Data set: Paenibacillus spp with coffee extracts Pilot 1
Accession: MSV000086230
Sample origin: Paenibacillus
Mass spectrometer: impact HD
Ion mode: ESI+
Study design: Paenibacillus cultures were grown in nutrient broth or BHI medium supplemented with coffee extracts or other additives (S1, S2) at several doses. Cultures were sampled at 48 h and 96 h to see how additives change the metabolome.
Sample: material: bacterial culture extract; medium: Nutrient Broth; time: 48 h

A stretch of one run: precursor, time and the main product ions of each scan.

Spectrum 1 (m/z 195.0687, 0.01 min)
major (15-100%): m/z 110.0434, 138.0415, 195.0681
minor (0-15%): m/z 70.0311, 72.9040, 83.0288, 98.0305, 109.0117, 123.0170, 124.0863, 132.9337, 142.9303, 150.9459, 154.0507

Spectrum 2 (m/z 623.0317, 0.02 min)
major (15-100%): m/z 393.9636, 455.9824, 475.9891, 477.9853, 540.0036, 558.0155, 623.0318
minor (0-15%): m/z 289.9304, 331.9442, 351.9508, 413.9705, 415.9667, 457.9786, 541.0040

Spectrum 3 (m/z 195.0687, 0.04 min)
major (15-100%): m/z 110.0434, 123.0165, 132.9341, 138.0418, 195.0681
minor (0-15%): m/z 72.9040, 83.0295, 98.0310, 109.0120, 124.0853, 139.0438, 142.9297, 150.9452, 154.0507

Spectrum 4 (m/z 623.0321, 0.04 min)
major (15-100%): m/z 393.9633, 413.9707, 415.9658, 455.9825, 475.9898, 477.9857, 540.0040, 558.0152, 623.0311
minor (0-15%): m/z 289.9312, 331.9439, 351.9513, 457.9792, 541.0063

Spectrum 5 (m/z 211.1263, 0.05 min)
major (15-100%): m/z 70.0315, 86.0652, 98.0311, 114.0649, 132.9328, 138.1030, 150.9459, 153.0428, 154.0509, 155.1319, 183.1289, 211.1257
minor (0-15%): m/z 127.0631, 168.9591

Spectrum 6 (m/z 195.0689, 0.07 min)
major (15-100%): m/z 110.0434, 138.0418, 195.0690
minor (0-15%): m/z 70.0308, 72.9043, 83.0290, 98.0304, 109.0109, 123.0167, 132.9332, 139.0443, 142.9300, 150.9451, 154.0520

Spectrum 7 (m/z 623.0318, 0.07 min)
major (15-100%): m/z 393.9640, 455.9827, 475.9902, 477.9855, 540.0043, 558.0154, 623.0318
minor (0-15%): m/z 289.9316, 331.9440, 351.9508, 413.9713, 415.9662, 457.9798, 541.0071

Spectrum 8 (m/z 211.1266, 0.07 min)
major (15-100%): m/z 70.0316, 98.0306, 114.0647, 138.1027, 154.0511, 183.1298, 211.1259
minor (0-15%): m/z 86.0661, 110.0413, 132.9341, 139.1111, 150.9452, 155.0578, 155.1310

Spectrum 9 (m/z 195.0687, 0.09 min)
major (15-100%): m/z 110.0433, 123.0165, 138.0417, 195.0686
minor (0-15%): m/z 70.0312, 70.9250, 72.9042, 83.0290, 98.0307, 109.0121, 132.9331, 142.9287, 150.9453, 154.0508

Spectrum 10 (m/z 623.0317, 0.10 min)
major (15-100%): m/z 393.9641, 413.9707, 455.9825, 475.9889, 477.9852, 540.0040, 558.0145, 623.0311
minor (0-15%): m/z 289.9314, 331.9438, 351.9514, 415.9661, 457.9774, 541.0051

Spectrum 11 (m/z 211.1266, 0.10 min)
major (15-100%): m/z 70.0313, 86.0649, 98.0301, 114.0633, 138.1027, 150.9460, 153.0442, 154.0506, 183.1290, 211.1261
minor (0-15%): m/z 127.0597, 132.9312, 137.0462, 139.1070

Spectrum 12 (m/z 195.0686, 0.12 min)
major (15-100%): m/z 110.0434, 123.0166, 138.0415, 195.0687
minor (0-15%): m/z 70.0313, 72.9034, 83.0284, 98.0300, 109.0114, 124.0860, 132.9331, 142.9306, 150.9462, 154.0506

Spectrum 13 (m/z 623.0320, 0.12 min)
major (15-100%): m/z 393.9635, 413.9706, 455.9830, 475.9891, 477.9848, 540.0038, 558.0150, 623.0314
minor (0-15%): m/z 289.9312, 331.9437, 351.9510, 415.9659, 457.9772, 541.0064

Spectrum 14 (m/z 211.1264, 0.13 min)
major (15-100%): m/z 70.0315, 98.0305, 114.0639, 138.1031, 153.0423, 154.0514, 155.1323, 183.1280, 211.1255
minor (0-15%): m/z 72.0108, 86.0654, 132.9334, 150.9445, 155.0561

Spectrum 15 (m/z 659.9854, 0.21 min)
major (15-100%): m/z 175.0981, 186.9756, 191.0577, 200.0227, 219.0659, 235.0400, 318.1403, 402.1651, 657.2894, 657.3308, 658.3284
minor (0-15%): m/z 177.0037, 290.1049, 347.1315

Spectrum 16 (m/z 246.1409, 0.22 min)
major (15-100%): m/z 70.0317, 84.0496, 98.0305, 110.0430, 112.0512, 116.0431, 129.0768, 130.0617, 140.0471, 155.0588, 157.0750, 158.0704, 175.0977, 185.0721

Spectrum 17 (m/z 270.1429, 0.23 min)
major (15-100%): m/z 136.0374, 141.0420, 165.0809, 183.0931, 211.0903
minor (0-15%): m/z 86.0292, 98.0309, 110.0435, 120.0547, 210.1061, 212.0936, 270.1424

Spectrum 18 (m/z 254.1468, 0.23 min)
major (15-100%): m/z 125.0452, 167.0967, 195.0940
minor (0-15%): m/z 70.0320, 98.0308, 110.0435, 122.0705, 169.1121, 194.1097, 196.0970, 197.1092, 254.1470

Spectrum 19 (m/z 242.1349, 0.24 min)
major (15-100%): m/z 84.0495, 86.0292, 141.0418, 170.0478, 225.1066
minor (0-15%): m/z 112.0483, 134.0718, 155.0588, 169.0394, 179.0968, 185.0726, 197.1094, 226.1096, 242.1346

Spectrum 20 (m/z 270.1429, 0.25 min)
major (15-100%): m/z 141.0420, 165.0808, 183.0932, 211.0904
minor (0-15%): m/z 86.0292, 98.0310, 110.0437, 120.0546, 136.0374, 210.1062, 212.0935, 270.1428

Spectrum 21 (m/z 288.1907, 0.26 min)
major (15-100%): m/z 70.0319, 86.0656, 116.0437, 130.0724, 158.0704, 175.0986, 288.1909
minor (0-15%): m/z 112.0593, 115.0597, 156.0907, 176.1013, 229.1384, 253.1515, 271.1637

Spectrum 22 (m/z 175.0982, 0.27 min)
major (15-100%): m/z 70.0318, 84.0500, 130.0711
minor (0-15%): m/z 71.0167, 72.0489, 98.0310, 110.0426, 116.0427, 158.0692, 175.1010

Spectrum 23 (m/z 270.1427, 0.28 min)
major (15-100%): m/z 110.0435, 136.0372, 141.0419, 165.0807, 183.0929, 211.0901
minor (0-15%): m/z 86.0291, 98.0308, 120.0543, 156.0539, 210.1060, 212.0930, 270.1425

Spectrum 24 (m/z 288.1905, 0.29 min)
major (15-100%): m/z 70.0317, 86.0654, 116.0434, 130.0720, 158.0700, 175.0981, 288.1902
minor (0-15%): m/z 84.0493, 112.0591, 115.0590, 156.0903, 176.1006, 229.1384, 271.1628

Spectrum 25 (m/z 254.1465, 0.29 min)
major (15-100%): m/z 125.0452, 167.0965, 195.0940
minor (0-15%): m/z 70.0315, 84.0496, 98.0309, 110.0437, 122.0702, 169.1124, 194.1100, 196.0971, 197.1087, 254.1467

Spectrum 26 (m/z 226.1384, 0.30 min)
major (15-100%): m/z 70.0317, 84.0496, 98.0307, 125.0450, 141.0782, 154.0510, 169.0760, 181.1133, 209.1105
minor (0-15%): m/z 99.0267, 110.0434, 112.0483, 126.0499, 153.0432

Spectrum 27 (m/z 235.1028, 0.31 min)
major (15-100%): m/z 110.0435, 235.1029
minor (0-15%): m/z 70.0316, 81.0130, 82.0210, 83.0288, 93.0148, 111.0462, 121.0132, 154.0509, 162.0806, 166.0393, 207.1060, 217.0909

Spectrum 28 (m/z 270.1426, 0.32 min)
major (15-100%): m/z 136.0371, 141.0418, 165.0806, 211.0900
minor (0-15%): m/z 86.0289, 98.0308, 110.0434, 120.0543, 183.0927, 210.1061, 212.0933, 270.1421

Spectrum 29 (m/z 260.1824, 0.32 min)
major (15-100%): m/z 84.0495, 195.0936
minor (0-15%): m/z 70.0317, 86.0655, 110.0437, 112.0579, 120.0544, 129.0765, 130.0242, 130.0611, 139.0618, 147.0893, 167.0958, 175.0975

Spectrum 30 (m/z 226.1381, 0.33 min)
major (15-100%): m/z 70.0315, 84.0494, 125.0450, 154.0509, 181.1133, 209.1105
minor (0-15%): m/z 98.0308, 99.0623, 112.0481, 127.0607, 138.1030, 153.0429, 183.1286, 211.1257

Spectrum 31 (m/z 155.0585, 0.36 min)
major (15-100%): m/z 70.0313, 82.0334, 85.0087, 127.0608, 155.0586
minor (0-15%): m/z 71.0349, 80.0179, 83.0390, 98.0311, 99.0626, 110.0337, 114.0165, 153.0426

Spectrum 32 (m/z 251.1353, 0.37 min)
major (15-100%): m/z 110.0435, 125.0450, 167.0964, 195.0937
minor (0-15%): m/z 70.0316, 98.0307, 178.1134, 194.1094, 196.0971, 251.1354

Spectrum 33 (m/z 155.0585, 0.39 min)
major (15-100%): m/z 70.0316, 82.0334, 127.0607, 155.0587
minor (0-15%): m/z 71.0356, 80.0179, 83.0391, 85.0089, 98.0303, 99.0627, 110.0339, 114.0162, 128.0630, 153.0425

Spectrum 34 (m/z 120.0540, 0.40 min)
major (15-100%): m/z 77.0057, 91.0239, 95.0195, 103.0256
minor (0-15%): m/z 78.0052, 81.0039, 92.0273, 93.0385, 102.0198, 104.0271, 105.0159, 118.0380, 120.0545

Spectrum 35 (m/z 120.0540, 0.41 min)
major (15-100%): m/z 77.0059, 91.0237, 95.0194, 103.0254
minor (0-15%): m/z 65.0051, 92.0277, 102.0170, 104.0289, 105.0169, 106.0182, 118.0385, 120.0557

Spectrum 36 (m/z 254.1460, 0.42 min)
major (15-100%): m/z 125.0450, 167.0962, 195.0936
minor (0-15%): m/z 70.0315, 84.0497, 98.0308, 110.0432, 120.0544, 129.0771, 169.1120, 194.1097, 196.0969, 197.1087, 254.1460

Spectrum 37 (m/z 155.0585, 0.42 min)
major (15-100%): m/z 70.0315, 82.0338, 85.0086, 98.0302, 127.0603, 155.0585
minor (0-15%): m/z 81.0110, 83.0408, 97.0462, 99.0622, 110.0439, 115.0288, 125.0438, 130.0385

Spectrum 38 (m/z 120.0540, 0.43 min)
major (15-100%): m/z 77.0052, 91.0245, 103.0252
minor (0-15%): m/z 65.0027, 92.0262, 95.0204, 102.0174, 104.0259, 105.0165, 118.0389, 120.0540

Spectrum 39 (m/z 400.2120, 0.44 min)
major (15-100%): m/z 70.0316, 86.0655, 110.0435, 127.0608, 129.0766, 141.0780, 155.0587, 158.0708, 169.0759, 169.1118, 175.0978, 226.1020, 244.1138, 301.1391

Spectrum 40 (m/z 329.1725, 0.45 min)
major (15-100%): m/z 70.0316, 86.0653, 120.0543, 127.0609, 129.0769, 155.0590, 166.0648
minor (0-15%): m/z 72.0474, 84.0493, 110.0434, 112.0594, 121.0577, 169.1124, 175.0965

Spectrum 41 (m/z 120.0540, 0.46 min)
major (15-100%): m/z 77.0064, 91.0243, 95.0188, 103.0265
minor (0-15%): m/z 65.0051, 81.0029, 93.0407, 102.0173, 104.0289, 105.0161, 118.0361, 120.0520

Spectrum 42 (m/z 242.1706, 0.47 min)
major (15-100%): m/z 84.0495, 85.0086, 86.0654, 112.0482, 113.0072, 113.0799, 141.0780, 152.1204, 170.0836, 197.1462, 225.1429
minor (0-15%): m/z 120.0543, 169.0758, 180.1180

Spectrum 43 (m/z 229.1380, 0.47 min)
major (15-100%): m/z 70.0316, 72.0475, 84.0494, 86.0654, 110.0434, 116.0435, 129.0769
minor (0-15%): m/z 69.0365, 84.0133, 103.0252, 120.0543, 130.0616, 136.0513, 141.0784

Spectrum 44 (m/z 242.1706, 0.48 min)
major (15-100%): m/z 84.0495, 85.0085, 86.0655, 112.0483, 113.0071, 113.0800, 141.0780, 152.1204, 170.0835, 197.1459, 225.1429
minor (0-15%): m/z 114.0149, 169.0759, 180.1179

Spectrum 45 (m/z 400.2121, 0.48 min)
major (15-100%): m/z 70.0316, 127.0609, 129.0767, 141.0782, 155.0588, 169.0759, 169.1121, 226.1021, 244.1137, 301.1386
minor (0-15%): m/z 175.0977, 197.1096, 198.1057, 254.1350

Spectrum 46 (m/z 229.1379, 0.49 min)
major (15-100%): m/z 70.0316, 72.0476, 84.0495, 86.0653, 110.0435, 116.0437, 129.0764
minor (0-15%): m/z 69.0360, 84.0134, 113.0802, 120.0541, 136.0511, 141.0779, 156.0543

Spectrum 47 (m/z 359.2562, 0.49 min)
major (15-100%): m/z 70.0317, 84.0493, 86.0654, 127.0608, 129.0766, 183.1288, 189.0670
minor (0-15%): m/z 86.0289, 110.0435, 120.0546, 138.1033, 143.0936, 155.0586, 187.0875

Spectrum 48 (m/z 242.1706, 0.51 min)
major (15-100%): m/z 84.0494, 85.0083, 86.0653, 112.0482, 113.0071, 113.0799, 141.0780, 152.1204, 170.0835, 197.1458, 225.1429
minor (0-15%): m/z 114.0150, 169.0757, 180.1176

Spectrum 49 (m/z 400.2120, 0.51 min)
major (15-100%): m/z 70.0316, 86.0655, 127.0609, 129.0766, 141.0779, 155.0587, 158.0701, 169.0758, 169.1123, 175.0972, 197.1093, 226.1016, 244.1134, 301.1387

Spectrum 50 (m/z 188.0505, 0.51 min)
major (15-100%): m/z 91.0238, 115.0269, 117.0310, 118.0382, 142.0412, 143.0488, 144.0557, 146.0362
minor (0-15%): m/z 116.0325, 119.0414, 170.0386

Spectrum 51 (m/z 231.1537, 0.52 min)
major (15-100%): m/z 70.0316, 72.0474, 84.0496, 86.0655, 110.0430, 116.0436
minor (0-15%): m/z 69.0363, 91.0236, 103.0258, 120.0543, 129.0761, 130.0393, 136.0510, 156.0536

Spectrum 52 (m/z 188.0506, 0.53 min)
major (15-100%): m/z 91.0238, 115.0271, 117.0310, 118.0382, 142.0408, 143.0489, 144.0559, 146.0361
minor (0-15%): m/z 116.0327, 119.0419, 170.0380

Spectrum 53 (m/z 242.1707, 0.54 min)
major (15-100%): m/z 84.0494, 85.0086, 86.0656, 110.0436, 112.0484, 113.0070, 113.0799, 129.0765, 141.0781, 152.1206, 170.0835, 197.1459, 225.1428
minor (0-15%): m/z 120.0540

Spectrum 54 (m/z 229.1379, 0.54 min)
major (15-100%): m/z 70.0315, 72.0475, 84.0493, 86.0653, 110.0439, 116.0436, 120.0541, 129.0767, 141.0782
minor (0-15%): m/z 69.0360, 91.0236, 113.0791, 130.0621, 136.0509

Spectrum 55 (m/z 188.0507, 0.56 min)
major (15-100%): m/z 91.0241, 115.0270, 117.0310, 118.0383, 142.0411, 143.0489, 144.0560, 146.0362
minor (0-15%): m/z 116.0328, 119.0417, 155.0380, 170.0388

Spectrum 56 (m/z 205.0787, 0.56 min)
major (15-100%): m/z 115.0272, 117.0312, 118.0383, 130.0398, 132.0557, 142.0413, 143.0490, 144.0566, 146.0365, 170.0388
minor (0-15%): m/z 91.0239, 119.0417, 159.0692, 188.0510

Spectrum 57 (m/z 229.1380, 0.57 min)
major (15-100%): m/z 70.0316, 72.0478, 84.0494, 86.0654, 110.0434, 116.0435
minor (0-15%): m/z 69.0367, 85.0083, 113.0802, 120.0543, 129.0768, 130.0406, 132.0554, 141.0782

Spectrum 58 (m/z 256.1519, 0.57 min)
major (15-100%): m/z 70.0315, 84.0496, 86.0657, 110.0432, 120.0541, 127.0609, 129.0768, 130.0611, 147.0892, 155.0583, 183.1290, 195.0934, 226.1381, 244.1503

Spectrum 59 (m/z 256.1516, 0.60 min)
major (15-100%): m/z 70.0316, 84.0493, 86.0651, 110.0433, 120.0541, 127.0609, 129.0765, 130.0608, 147.0891, 155.0586, 156.0540, 183.1289, 195.0941, 244.1499

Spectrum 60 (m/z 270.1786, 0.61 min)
major (15-100%): m/z 98.0307, 141.0781, 166.1009, 183.1290, 211.1262
minor (0-15%): m/z 86.0653, 110.0332, 113.0800, 138.1033, 184.1324, 212.1293, 253.1507, 270.1787

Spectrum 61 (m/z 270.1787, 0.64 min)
major (15-100%): m/z 98.0308, 141.0782, 166.1012, 183.1292, 211.1263
minor (0-15%): m/z 86.0654, 110.0333, 113.0800, 138.1032, 184.1325, 212.1296, 253.1509, 270.1787

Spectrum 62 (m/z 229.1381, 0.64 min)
major (15-100%): m/z 70.0317, 72.0475, 84.0493, 86.0654, 116.0435, 141.0778
minor (0-15%): m/z 69.0356, 85.0082, 110.0433, 112.0601, 113.0799, 120.0540, 129.0771, 130.0400

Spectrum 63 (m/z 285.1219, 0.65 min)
major (15-100%): m/z 110.0435, 120.0542, 212.1004, 285.1215
minor (0-15%): m/z 70.0315, 82.0207, 83.0286, 84.0496, 129.0768, 146.0362, 166.0396, 188.0510, 257.1247, 268.0947

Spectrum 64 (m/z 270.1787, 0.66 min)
major (15-100%): m/z 98.0306, 138.1030, 141.0782, 166.1011, 183.1292, 211.1262
minor (0-15%): m/z 70.0317, 86.0654, 110.0337, 113.0798, 184.1323, 212.1297, 253.1519, 270.1785

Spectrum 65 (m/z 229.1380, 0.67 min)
major (15-100%): m/z 70.0316, 72.0476, 86.0654, 116.0436
minor (0-15%): m/z 69.0357, 84.0495, 85.0088, 110.0437, 113.0797, 117.0463, 120.0545, 129.0768, 141.0783, 169.0755

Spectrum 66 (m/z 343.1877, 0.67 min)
major (15-100%): m/z 70.0317, 127.0609, 155.0587, 173.0708
minor (0-15%): m/z 84.0495, 86.0655, 110.0433, 120.0542, 128.0638, 129.0764, 130.0396, 156.0601, 183.1289, 284.1261

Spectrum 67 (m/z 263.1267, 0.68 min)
major (15-100%): m/z 70.0316, 84.0495, 86.0653, 104.0238, 110.0434, 120.0541, 129.0767, 132.0555, 133.0063, 144.0564, 159.0684
minor (0-15%): m/z 130.0401, 150.0353, 170.0383

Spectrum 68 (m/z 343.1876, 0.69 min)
major (15-100%): m/z 70.0315, 127.0609, 155.0588
minor (0-15%): m/z 84.0495, 86.0651, 110.0438, 120.0540, 128.0641, 129.0767, 130.0395, 156.0606, 173.0707, 183.1287, 284.1264

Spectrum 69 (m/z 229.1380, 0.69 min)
major (15-100%): m/z 70.0316, 72.0478, 84.0499, 86.0656, 116.0436, 141.0777
minor (0-15%): m/z 69.0361, 85.0086, 103.0258, 110.0434, 113.0797, 120.0538, 129.0771, 156.0536

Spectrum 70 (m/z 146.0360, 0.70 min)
major (15-100%): m/z 91.0240, 115.0269, 117.0308, 118.0380, 143.0488, 144.0563
minor (0-15%): m/z 65.0054, 89.0082, 90.0147, 92.0276, 116.0335, 127.0279, 128.0242, 142.0401

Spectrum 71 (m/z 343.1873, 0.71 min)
major (15-100%): m/z 70.0317, 127.0608, 155.0587
minor (0-15%): m/z 84.0496, 86.0656, 110.0435, 120.0541, 128.0636, 129.0765, 130.0395, 156.0600, 173.0710, 183.1292, 284.1259

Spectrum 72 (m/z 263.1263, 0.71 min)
major (15-100%): m/z 70.0316, 84.0495, 86.0653, 110.0435, 120.0542, 129.0767, 132.0556, 144.0569, 159.0691
minor (0-15%): m/z 103.0260, 130.0401, 133.0073, 146.0361, 170.0394

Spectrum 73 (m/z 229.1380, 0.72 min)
major (15-100%): m/z 70.0316, 72.0476, 86.0654, 116.0435
minor (0-15%): m/z 69.0362, 84.0494, 85.0082, 110.0437, 113.0800, 117.0470, 120.0543, 141.0777, 156.0533, 169.0763

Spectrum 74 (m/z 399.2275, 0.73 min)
major (15-100%): m/z 70.0315, 86.0654, 110.0434, 112.0599, 116.0439, 127.0610, 129.0763, 155.0588, 158.0698, 175.0978, 188.0507, 197.1095, 399.2276
minor (0-15%): m/z 183.1294

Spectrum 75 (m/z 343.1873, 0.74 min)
major (15-100%): m/z 70.0317, 127.0609, 155.0588
minor (0-15%): m/z 84.0497, 86.0656, 110.0433, 120.0546, 128.0640, 129.0764, 130.0400, 153.0431, 173.0713, 183.1292, 284.1263

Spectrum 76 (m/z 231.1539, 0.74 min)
major (15-100%): m/z 70.0318, 72.0475, 84.0492, 86.0652, 116.0435
minor (0-15%): m/z 69.0368, 87.0698, 103.0252, 110.0434, 117.0477, 120.0545, 129.0790, 132.0547, 132.0764

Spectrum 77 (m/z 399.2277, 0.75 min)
major (15-100%): m/z 70.0317, 86.0654, 110.0437, 112.0594, 116.0436, 127.0608, 129.0769, 155.0590, 158.0699, 175.0980, 197.1096, 399.2277
minor (0-15%): m/z 115.0595, 188.0511

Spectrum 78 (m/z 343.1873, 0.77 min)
major (15-100%): m/z 70.0316, 127.0609, 155.0588, 183.1291
minor (0-15%): m/z 84.0492, 86.0655, 110.0434, 120.0542, 128.0635, 129.0766, 130.0395, 156.0602, 173.0708, 284.1269

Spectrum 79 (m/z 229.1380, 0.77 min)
major (15-100%): m/z 70.0316, 72.0475, 86.0656, 116.0435
minor (0-15%): m/z 69.0364, 84.0492, 85.0089, 103.0259, 110.0431, 113.0802, 120.0544, 129.0766, 141.0781, 156.0541

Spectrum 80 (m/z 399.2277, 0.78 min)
major (15-100%): m/z 70.0316, 86.0655, 112.0592, 116.0435, 158.0699, 175.0979, 197.1097, 399.2275
minor (0-15%): m/z 110.0437, 115.0593, 127.0607, 129.0765, 155.0585, 198.1124

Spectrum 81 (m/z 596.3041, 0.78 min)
major (15-100%): m/z 127.0609, 155.0587, 189.0675, 286.1270, 287.1298, 343.1514, 596.3027
minor (0-15%): m/z 70.0315, 129.0765, 156.0603, 169.1122, 236.1241, 311.1597, 408.2176

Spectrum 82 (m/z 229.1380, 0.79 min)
major (15-100%): m/z 70.0318, 72.0476, 86.0654, 116.0435
minor (0-15%): m/z 71.0352, 84.0494, 85.0087, 110.0434, 112.0591, 113.0804, 117.0459, 120.0543, 129.0759, 141.0782

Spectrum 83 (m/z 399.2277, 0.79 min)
major (15-100%): m/z 70.0314, 86.0654, 112.0592, 116.0436, 158.0701, 175.0982, 197.1096, 399.2276
minor (0-15%): m/z 110.0435, 115.0593, 127.0611, 129.0768, 155.0589, 183.1287

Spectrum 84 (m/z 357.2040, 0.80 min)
major (15-100%): m/z 70.0316, 86.0652, 110.0432, 127.0607, 129.0765, 155.0590, 187.0879, 244.1139
minor (0-15%): m/z 84.0495, 120.0544, 141.0782, 156.0564, 173.0708, 188.0914

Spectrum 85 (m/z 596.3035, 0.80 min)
major (15-100%): m/z 127.0609, 155.0590, 189.0677, 286.1275, 287.1299, 343.1518, 596.3045
minor (0-15%): m/z 70.0319, 129.0766, 156.0607, 169.1124, 236.1235, 311.1600, 408.2176

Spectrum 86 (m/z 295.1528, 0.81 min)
major (15-100%): m/z 70.0317, 84.0495, 86.0652, 91.0241, 110.0434, 119.0226, 120.0540, 129.0767, 136.0508
minor (0-15%): m/z 84.0130, 112.0588, 130.0614, 165.0323, 175.0982

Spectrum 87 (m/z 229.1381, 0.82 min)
major (15-100%): m/z 70.0315, 72.0476, 84.0495, 86.0655, 116.0436
minor (0-15%): m/z 69.0365, 85.0085, 103.0254, 110.0431, 113.0792, 120.0544, 129.0766, 141.0778, 156.0545

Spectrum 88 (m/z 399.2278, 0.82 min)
major (15-100%): m/z 70.0317, 86.0654, 110.0434, 116.0437, 127.0608, 129.0768, 155.0588, 158.0702, 175.0983, 183.1292, 197.1096, 399.2281
minor (0-15%): m/z 112.0594, 136.0515

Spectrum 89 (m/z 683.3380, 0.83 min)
major (15-100%): m/z 127.0611, 155.0590, 189.0674, 260.1100, 286.1273, 343.1521, 430.1876, 527.2433, 528.2458, 683.3378
minor (0-15%): m/z 169.1123, 242.0990, 268.1157, 584.2656

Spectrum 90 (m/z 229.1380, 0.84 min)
major (15-100%): m/z 70.0317, 84.0496, 86.0653, 110.0433, 116.0434, 120.0545
minor (0-15%): m/z 72.0473, 85.0086, 103.0257, 113.0796, 117.0472, 129.0771, 141.0779, 156.0538

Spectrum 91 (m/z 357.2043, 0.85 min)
major (15-100%): m/z 70.0316, 86.0651, 110.0435, 127.0609, 129.0767, 155.0589, 187.0878, 244.1137
minor (0-15%): m/z 84.0493, 120.0544, 143.0939, 156.0588, 175.0978, 188.0908
